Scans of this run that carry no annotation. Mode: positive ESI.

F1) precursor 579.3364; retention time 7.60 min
<peaks>
> 561.978  252
> 561.034  467
> 543.013  176
> 524.980  348
> 517.132  129
> 516.103  128
> 515.124  161
> 499.969  127
> 499.012  524
> 497.996  510
> 497.117  211
> 496.981  984
> 491.127  125
> 484.020  159
> 480.963  242
> 471.014  222
> 453.077  139
> 355.002  387
> 351.033  142
> 327.065  177
> 315.025  141
> 310.977  206
> 258.992  506
> 243.004  109
> 231.000  115
> 219.042  999
> 191.071  204
> 164.141  117
</peaks>

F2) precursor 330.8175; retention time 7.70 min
<peaks>
> 314.169  157
> 313.167  999
> 312.253  50
> 311.199  314
> 296.229  73
> 295.157  355
> 294.216  40
> 293.159  99
> 277.207  58
> 275.139  40
> 255.151  31
> 253.126  66
> 251.178  28
> 239.135  32
> 231.193  35
> 223.137  29
> 221.158  98
> 203.127  28
> 201.167  42
> 191.154  149
> 190.102  27
> 189.194  155
> 187.175  100
> 185.145  34
> 147.135  63
> 145.103  33
> 123.093  28
> 119.127  36
</peaks>

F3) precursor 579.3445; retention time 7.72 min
<peaks>
> 572.304  151
> 562.999  186
> 562.076  251
> 561.102  999
> 560.235  155
> 559.950  259
> 548.122  108
> 544.223  237
> 542.974  524
> 542.154  239
> 534.100  242
> 532.996  147
> 525.000  230
> 516.982  162
> 516.075  109
> 514.997  110
> 498.953  380
> 497.967  118
> 497.048  551
> 481.080  190
> 354.995  159
> 314.975  109
> 311.053  254
> 293.017  118
> 259.078  250
> 219.021  304
> 191.070  128
> 163.078  129
</peaks>

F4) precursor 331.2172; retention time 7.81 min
<peaks>
> 314.149  162
> 313.199  999
> 311.217  15
> 296.209  89
> 295.179  346
> 277.206  49
> 271.151  20
> 267.149  29
> 253.183  28
> 237.177  16
> 235.150  21
> 225.106  14
> 223.206  17
> 221.114  34
> 211.104  19
> 203.143  23
> 201.174  14
> 199.135  12
> 192.135  14
> 191.187  92
> 190.124  23
> 189.174  79
> 187.171  21
> 169.133  14
> 161.128  15
> 157.079  12
> 147.144  16
> 125.077  12
</peaks>

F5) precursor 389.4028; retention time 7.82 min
<peaks>
> 372.223  87
> 371.164  568
> 370.113  25
> 357.140  12
> 354.191  236
> 353.200  999
> 352.143  11
> 344.291  18
> 344.090  14
> 343.208  58
> 248.107  31
> 247.110  47
> 231.121  90
> 206.147  11
> 164.052  31
> 163.051  439
</peaks>

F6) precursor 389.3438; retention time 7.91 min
<peaks>
> 378.056  13
> 372.196  113
> 371.158  855
> 370.158  221
> 369.199  790
> 368.763  15
> 355.054  11
> 354.199  123
> 353.199  999
> 352.252  41
> 351.196  123
> 343.205  78
> 342.234  32
> 341.253  35
> 303.266  17
> 249.095  19
> 248.163  44
> 247.143  331
> 231.156  82
> 230.127  32
> 229.151  186
> 211.131  17
> 164.056  15
> 163.047  313
</peaks>

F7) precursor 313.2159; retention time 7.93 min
<peaks>
> 297.136  127
> 295.148  562
> 294.161  171
> 293.176  999
> 283.224  95
> 275.089  177
> 271.225  257
> 270.148  172
> 269.159  326
> 268.150  149
> 267.170  274
> 265.133  431
> 255.164  238
> 253.155  222
> 251.091  218
> 239.120  123
> 237.103  317
> 227.186  97
> 215.059  132
> 213.112  183
> 211.110  187
> 201.114  139
> 187.141  91
> 173.031  94
> 159.136  115
> 144.965  100
> 123.140  119
> 105.046  97
</peaks>

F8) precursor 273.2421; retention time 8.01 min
<peaks>
> 259.147  423
> 257.865  104
> 255.959  332
> 255.016  352
> 246.022  448
> 240.992  999
> 231.178  321
> 228.998  691
> 226.897  442
> 213.989  647
> 211.178  264
> 199.895  101
> 196.976  784
> 194.928  522
> 167.990  182
> 153.022  473
</peaks>

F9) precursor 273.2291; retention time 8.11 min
<peaks>
> 257.999  176
> 254.992  309
> 254.260  11
> 253.213  12
> 253.062  32
> 245.115  19
> 240.986  999
> 231.017  103
> 229.083  67
> 226.928  365
> 225.959  78
> 215.113  56
> 214.178  143
> 212.993  292
> 200.074  16
> 196.944  188
> 184.990  29
</peaks>

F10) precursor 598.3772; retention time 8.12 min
<peaks>
> 583.892  72
> 580.741  44
> 579.979  107
> 570.833  102
> 569.947  358
> 568.922  385
> 556.987  337
> 555.953  999
> 554.988  682
> 510.022  52
> 482.209  49
> 443.209  52
> 377.032  72
> 376.655  76
> 376.312  80
> 367.040  58
> 345.967  59
> 344.918  206
> 270.951  102
> 256.853  46
</peaks>

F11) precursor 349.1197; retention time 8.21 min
<peaks>
> 332.234  59
> 331.181  320
> 330.191  248
> 329.199  999
> 314.261  57
> 313.193  193
> 311.173  95
> 295.198  153
> 265.202  56
> 251.135  248
> 233.077  70
> 222.115  73
> 221.090  640
> 217.146  50
> 215.135  63
> 213.146  64
> 203.158  139
> 201.178  40
> 189.178  63
> 187.173  46
> 185.092  122
> 183.071  41
> 175.065  42
> 163.168  44
> 161.117  55
> 157.109  53
> 147.080  55
> 123.146  41
</peaks>

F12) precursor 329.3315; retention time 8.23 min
<peaks>
> 312.159  83
> 311.147  999
> 294.099  61
> 293.158  392
> 287.177  45
> 275.119  56
> 274.104  55
> 273.113  242
> 269.140  67
> 265.176  48
> 255.109  95
> 253.161  46
> 251.208  93
> 247.114  56
> 237.102  83
> 235.164  45
> 221.109  48
> 213.113  53
> 211.145  44
> 203.098  69
> 201.123  75
> 199.203  69
> 189.089  89
> 187.181  179
> 147.171  101
> 145.105  53
> 133.129  49
> 119.096  48
</peaks>

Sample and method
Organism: Fungi
Mass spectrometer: amaZon X
Preparation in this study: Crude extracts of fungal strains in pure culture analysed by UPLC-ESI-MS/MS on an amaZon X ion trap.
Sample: method: UPLC-ESI-MS/MS, amaZon X; material: crude extract of pure fungal culture; setting: root endosphere isolate
Study: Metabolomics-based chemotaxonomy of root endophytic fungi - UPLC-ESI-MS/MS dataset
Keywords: Endophytes, Fungi
